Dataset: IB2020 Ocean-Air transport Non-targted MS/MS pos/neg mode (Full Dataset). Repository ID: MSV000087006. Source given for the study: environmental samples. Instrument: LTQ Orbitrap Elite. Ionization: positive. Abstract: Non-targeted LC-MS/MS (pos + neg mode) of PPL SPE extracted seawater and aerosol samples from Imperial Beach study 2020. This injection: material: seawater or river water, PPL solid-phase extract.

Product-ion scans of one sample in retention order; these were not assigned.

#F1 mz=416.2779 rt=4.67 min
<peaks>
138.1270=0.03
177.1503=0.05
178.1576=0.03
188.1416=0.02
190.1580=0.16
218.1893=0.03
246.2203=0.02
259.1304=0.03
274.2151=0.38
370.2729=0.03
380.2561=0.10
398.2667=0.83
416.2802=1.00
</peaks>

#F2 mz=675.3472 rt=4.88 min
<peaks>
176.1060=0.21
177.1132=0.02
206.1175=0.02
234.1118=0.02
263.8372=0.01
601.3442=0.25
602.3467=0.03
675.3448=1.00
</peaks>

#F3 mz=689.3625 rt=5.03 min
<peaks>
119.0255=0.01
121.0639=0.01
175.7903=0.01
190.1216=0.21
191.1284=0.02
204.8827=0.01
220.1319=0.09
230.1186=0.01
235.9012=0.01
237.2824=0.01
248.1267=0.17
249.1311=0.01
307.1628=0.03
436.6979=0.01
447.1883=0.01
522.3425=0.01
526.8871=0.01
533.2795=0.01
615.3607=0.20
616.3596=0.02
689.3608=1.00
</peaks>

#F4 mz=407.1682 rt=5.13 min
<peaks>
55.0299=0.01
59.9169=0.01
68.0534=0.01
79.8833=0.01
114.0686=0.01
128.0264=0.01
165.1270=0.02
216.7977=0.01
221.1988=0.01
322.1401=0.01
345.1663=0.03
347.2306=0.01
361.1630=0.02
363.1377=0.02
363.1758=0.05
375.1017=0.01
375.1378=0.02
376.0472=0.01
389.1191=0.02
389.1565=0.07
389.1978=0.03
407.1637=1.00
</peaks>

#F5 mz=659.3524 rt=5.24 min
<peaks>
104.1360=0.01
133.1323=0.01
149.9896=0.01
158.9438=0.01
176.1058=0.18
206.1165=0.03
233.1430=0.01
234.1111=0.03
248.9504=0.01
268.9253=0.01
282.0340=0.01
339.0257=0.01
585.3495=0.21
586.3489=0.02
659.3498=1.00
</peaks>

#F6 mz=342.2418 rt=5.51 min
<peaks>
294.3142=0.04
306.3139=0.03
324.3242=0.60
342.2403=1.00
</peaks>

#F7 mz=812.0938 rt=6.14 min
<peaks>
85.0274=0.03
96.0799=0.06
98.0949=0.03
109.0273=0.02
110.0951=0.02
127.0379=0.04
145.0483=0.03
184.0716=0.04
204.1362=0.03
222.1021=0.03
222.1466=0.03
240.1130=0.08
258.1241=0.51
260.1200=0.08
302.0721=0.04
304.0705=0.03
330.0554=0.03
336.1237=0.02
336.1690=0.03
354.1369=0.07
356.1341=0.03
372.1470=1.00
374.1439=0.41
375.9993=0.03
402.1797=0.03
411.9790=0.09
429.9901=0.06
492.0968=0.02
538.0385=0.04
556.0591=0.06
574.0231=0.12
592.0341=0.20
776.5450=0.02
812.0904=0.17
</peaks>

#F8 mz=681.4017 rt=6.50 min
<peaks>
52.0818=0.03
67.9900=0.03
68.0573=0.03
91.0455=0.03
143.9522=0.04
145.0990=0.04
151.0760=0.05
156.1011=1.00
157.1043=0.27
171.0809=0.03
176.8971=0.03
195.1014=0.04
217.0867=0.04
217.2411=0.04
218.8554=0.04
319.1332=0.03
359.7296=0.03
415.7221=0.04
547.3439=0.22
565.3546=0.15
577.2518=0.04
681.4050=0.58
</peaks>

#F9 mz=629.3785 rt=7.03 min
<peaks>
76.9995=0.04
77.0674=0.04
78.0223=0.04
90.9735=0.04
93.0683=0.04
93.8697=0.04
104.1059=0.04
131.8363=0.05
149.1319=0.04
151.0725=0.05
156.1010=1.00
232.8293=0.05
244.1520=0.05
269.7264=0.04
287.0820=0.04
295.1627=0.05
312.7699=0.04
320.0623=0.04
391.7885=0.05
444.8280=0.05
620.4447=0.05
</peaks>

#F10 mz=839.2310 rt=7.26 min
<peaks>
121.0399=0.05
145.0488=0.08
147.1614=0.06
156.1217=0.05
164.8843=0.05
188.1976=0.05
217.1455=0.05
276.9697=0.21
325.2097=0.05
340.0930=0.04
347.0910=0.05
355.0167=0.06
429.6860=0.06
456.9756=0.07
498.0280=0.05
549.2644=0.49
711.3152=1.00
781.7389=0.06
</peaks>

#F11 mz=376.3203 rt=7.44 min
<peaks>
70.0285=0.05
70.9771=0.05
87.9042=0.05
95.0848=0.09
97.0641=0.05
109.1002=0.18
121.0999=0.11
131.1217=0.05
135.1158=0.17
137.1306=0.05
143.0836=0.06
149.1317=0.26
151.1109=0.07
152.0219=0.07
161.8858=0.06
163.1470=0.20
167.0850=0.05
177.1629=0.11
181.1215=0.11
189.1623=0.06
195.1377=0.21
205.1554=0.06
209.1533=0.09
217.1941=0.08
219.1729=0.09
220.2660=0.05
223.7602=0.06
249.1609=0.06
249.1830=0.23
263.1995=0.16
323.2696=0.11
332.1901=0.11
344.1525=0.05
358.2008=0.13
359.2922=1.00
376.3155=0.60
</peaks>

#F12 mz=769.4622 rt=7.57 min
<peaks>
52.9878=0.01
84.9401=0.01
89.0063=0.01
169.8307=0.01
184.0715=0.02
231.0446=0.01
274.2060=0.01
555.0609=0.01
648.6025=0.01
649.5670=0.01
673.4078=0.02
691.4246=0.08
709.4366=0.42
710.4422=0.08
751.4468=0.04
769.4589=1.00
</peaks>

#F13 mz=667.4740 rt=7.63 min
<peaks>
209.0768=0.01
463.3722=0.03
464.3728=0.01
553.4023=0.01
649.4602=0.03
650.4639=0.01
667.4711=1.00
</peaks>

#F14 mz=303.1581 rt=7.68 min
<peaks>
83.0828=0.02
107.0825=0.01
125.0930=0.02
151.0747=0.03
153.0903=0.02
159.0776=0.01
159.1142=0.01
163.0731=0.02
175.1090=0.01
177.0533=0.02
185.0945=0.01
187.0745=0.02
201.0901=0.09
201.1255=0.02
202.0977=0.04
203.1057=0.11
205.1199=0.01
215.1054=0.02
215.1413=0.02
217.1196=0.01
219.1366=0.03
225.1272=0.02
227.1052=0.11
229.1213=0.01
239.1414=0.01
243.1370=0.13
243.1728=0.01
245.1160=0.49
257.1523=0.03
257.1893=0.02
261.1470=0.15
267.1367=0.02
267.1741=0.01
285.1481=0.11
285.1831=0.04
303.1593=1.00
</peaks>

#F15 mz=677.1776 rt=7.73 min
<peaks>
54.9275=0.03
73.8906=0.03
101.0909=0.03
119.0920=0.03
123.9624=0.04
139.0147=0.10
186.1241=0.04
201.0332=0.06
259.0779=0.04
263.8296=0.03
313.1765=0.03
346.8473=0.03
363.1589=0.15
364.8888=0.04
387.2150=0.04
512.7194=0.05
549.2634=1.00
602.7580=0.03
636.2635=0.04
</peaks>

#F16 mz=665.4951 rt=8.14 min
<peaks>
60.9097=0.06
95.0699=0.07
99.9407=0.05
107.0844=0.07
114.0018=0.07
149.9926=0.07
184.0724=0.22
203.1051=0.06
204.1301=0.06
214.0564=0.06
258.2456=0.06
301.8600=0.07
376.4167=0.06
519.3394=0.07
537.3602=0.37
612.3290=0.06
620.8629=0.06
663.3865=0.06
665.4877=1.00
</peaks>

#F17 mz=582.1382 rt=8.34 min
<peaks>
184.0721=0.08
320.1792=0.04
330.1646=0.02
456.1734=0.03
474.2071=0.09
492.1653=0.02
510.1827=0.44
546.1591=1.00
582.1345=0.17
</peaks>

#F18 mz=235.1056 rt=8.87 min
<peaks>
111.0530=0.22
151.0383=0.55
152.0416=0.02
235.1052=1.00
</peaks>

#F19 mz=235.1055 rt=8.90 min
<peaks>
111.0530=0.18
151.0383=0.47
152.0415=0.01
235.1051=1.00
</peaks>

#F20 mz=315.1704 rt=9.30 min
<peaks>
114.9606=0.02
115.9668=0.01
116.9731=0.01
153.1015=0.02
154.1077=0.35
170.0847=0.68
171.0883=0.02
181.0858=0.02
186.1638=0.03
283.1129=0.01
315.1693=1.00
</peaks>

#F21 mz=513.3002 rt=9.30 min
<peaks>
139.0146=0.21
177.0300=0.03
201.0335=0.03
213.0509=0.08
313.2718=1.00
433.2688=0.05
513.2980=0.11
</peaks>

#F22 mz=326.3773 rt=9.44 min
<peaks>
326.3765=1.00
</peaks>

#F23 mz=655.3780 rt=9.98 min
<peaks>
184.0721=0.04
323.0837=0.03
367.1097=0.05
411.1366=0.03
455.1618=0.49
469.3476=0.02
513.3724=0.11
549.3132=0.03
557.3984=0.02
575.4086=0.88
576.4128=0.04
637.3630=0.08
655.3740=1.00
</peaks>

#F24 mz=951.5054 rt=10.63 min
<peaks>
85.0284=0.03
89.0595=0.04
97.0284=0.03
105.0700=0.03
127.0388=0.02
145.0491=0.02
161.1322=0.03
185.0420=0.03
243.0835=0.04
331.2264=0.03
347.0924=0.21
365.1038=0.09
405.1338=0.72
406.1397=0.05
411.2661=0.13
437.2819=0.06
481.3084=0.03
496.3554=0.02
515.2581=0.55
516.2617=0.08
677.3096=1.00
678.3121=0.19
789.4461=0.09
790.4437=0.03
951.4991=0.51
</peaks>

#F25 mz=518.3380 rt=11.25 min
<peaks>
64.0881=0.03
87.0437=0.04
94.0502=0.04
95.8745=0.04
101.1387=0.04
105.9329=0.03
115.0521=0.04
120.8805=0.04
140.1304=0.05
188.7979=0.05
197.0338=0.04
227.1615=0.07
231.0514=0.04
264.0996=0.04
295.7670=0.04
335.1384=0.31
361.2300=0.04
405.2169=1.00
459.9263=0.05
475.2958=0.10
497.7487=0.04
</peaks>

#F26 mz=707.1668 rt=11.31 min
<peaks>
58.9124=0.08
279.0571=0.10
323.0835=0.45
324.0875=0.26
361.1728=0.09
373.8680=0.09
399.3042=0.17
400.3070=0.18
411.0775=0.10
423.1941=0.25
443.3325=0.44
444.3355=0.76
445.3369=0.17
519.3561=0.21
523.2966=0.46
524.2988=1.00
525.2981=0.27
533.3735=0.21
575.3561=0.09
598.9735=0.09
700.3131=0.10
707.1750=0.42
</peaks>

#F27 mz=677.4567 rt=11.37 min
<peaks>
113.1069=0.01
127.1063=0.01
132.9384=0.01
188.0444=0.01
193.9784=0.01
195.0974=0.05
198.0377=0.01
211.0927=0.07
227.1254=0.03
263.0929=0.01
279.0575=0.02
323.0847=0.23
330.7422=0.01
367.2796=0.09
421.2169=0.14
429.3157=0.60
460.4171=0.02
467.3642=0.04
483.3630=0.03
489.3505=0.14
491.2651=0.04
505.3458=0.12
509.2829=0.10
608.8624=0.02
677.4620=1.00
</peaks>

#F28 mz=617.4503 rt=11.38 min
<peaks>
355.2800=0.17
435.2458=1.00
617.4492=0.30
</peaks>

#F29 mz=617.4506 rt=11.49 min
<peaks>
355.2796=0.19
435.2455=1.00
617.4484=0.31
</peaks>

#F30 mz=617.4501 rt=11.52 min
<peaks>
355.2796=0.20
435.2453=1.00
617.4486=0.32
</peaks>

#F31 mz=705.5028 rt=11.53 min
<peaks>
279.0586=0.07
323.0851=0.44
327.0751=0.03
381.2942=0.05
399.3075=0.13
443.3322=0.77
453.2161=0.09
505.2829=0.04
523.2979=1.00
579.3457=0.03
705.4952=0.99
</peaks>

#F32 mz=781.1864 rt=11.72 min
<peaks>
54.9014=0.02
60.9726=0.02
61.0379=0.02
62.8974=0.02
71.0352=0.02
91.0464=0.02
156.0238=0.03
162.0154=0.03
198.0368=0.03
228.7421=0.02
229.8518=0.03
279.0580=0.04
286.2712=0.02
314.0536=0.03
323.0835=0.07
330.9062=0.02
367.1075=0.05
488.3566=0.02
781.1833=1.00
</peaks>

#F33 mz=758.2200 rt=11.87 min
<peaks>
73.0467=0.03
91.0566=0.19
114.0732=0.03
149.0439=0.14
167.0544=0.34
221.0826=0.10
223.0644=0.03
225.0417=0.21
227.0225=0.03
239.0934=0.32
281.0490=0.11
285.0080=0.08
299.0598=1.00
303.0201=0.03
341.0150=0.06
342.9959=0.03
344.9735=0.17
355.0672=0.23
359.0262=0.65
373.0815=0.03
415.0341=0.23
429.0862=0.05
</peaks>

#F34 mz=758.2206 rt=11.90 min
<peaks>
73.0463=0.02
91.0565=0.17
114.0729=0.05
149.0441=0.17
167.0544=0.37
221.0831=0.10
223.0620=0.02
225.0419=0.22
227.0201=0.04
239.0935=0.33
281.0486=0.13
285.0078=0.07
299.0601=1.00
303.0179=0.03
341.0153=0.06
342.9912=0.02
344.9742=0.17
355.0673=0.27
359.0262=0.73
373.0771=0.04
385.1721=0.02
415.0342=0.20
418.9926=0.02
429.0891=0.06
</peaks>

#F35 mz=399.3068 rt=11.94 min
<peaks>
399.1968=0.10
399.2679=0.12
399.3064=1.00
</peaks>

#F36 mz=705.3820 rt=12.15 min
<peaks>
78.9845=0.02
81.9660=0.02
125.8764=0.02
138.8337=0.02
141.8494=0.03
155.8772=0.02
185.0216=0.02
251.0379=0.02
263.2273=0.02
323.0846=0.22
327.0791=0.05
360.2379=0.02
372.7299=0.02
385.1783=0.05
386.1770=0.03
399.3033=0.08
407.4148=0.03
415.0224=0.02
443.3317=0.35
453.2156=0.11
479.2751=0.05
505.2859=0.02
509.8390=0.03
523.2975=0.46
562.9483=0.02
565.8585=0.02
579.3550=0.04
601.3466=0.02
705.3738=1.00
</peaks>

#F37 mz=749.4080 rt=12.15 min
<peaks>
55.0705=0.07
88.0895=0.12
90.0488=0.08
91.1271=0.08
132.0708=0.13
177.2034=0.08
211.1667=0.08
230.1499=0.08
232.0264=0.09
323.0851=0.72
351.7159=0.09
367.1106=0.57
385.1740=0.51
386.1781=0.22
387.1760=0.29
399.3040=0.17
443.3319=0.73
480.2880=0.09
487.3578=1.00
493.0959=0.09
523.3520=0.20
567.3240=0.54
724.2689=0.08
</peaks>

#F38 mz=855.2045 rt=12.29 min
<peaks>
106.9213=0.03
133.8605=0.03
149.1859=0.03
194.0190=0.03
247.2853=0.04
286.1228=0.04
344.0143=0.03
388.0453=0.03
441.2417=0.04
453.0912=0.03
501.2340=0.03
529.0567=0.04
688.0465=0.03
712.2588=0.03
855.2009=1.00
</peaks>

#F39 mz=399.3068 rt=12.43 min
<peaks>
199.0717=0.01
399.3064=1.00
</peaks>

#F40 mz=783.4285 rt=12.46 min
<peaks>
270.9841=0.12
273.1785=0.09
329.0253=0.05
555.2169=1.00
556.2200=0.20
783.4235=0.45
</peaks>
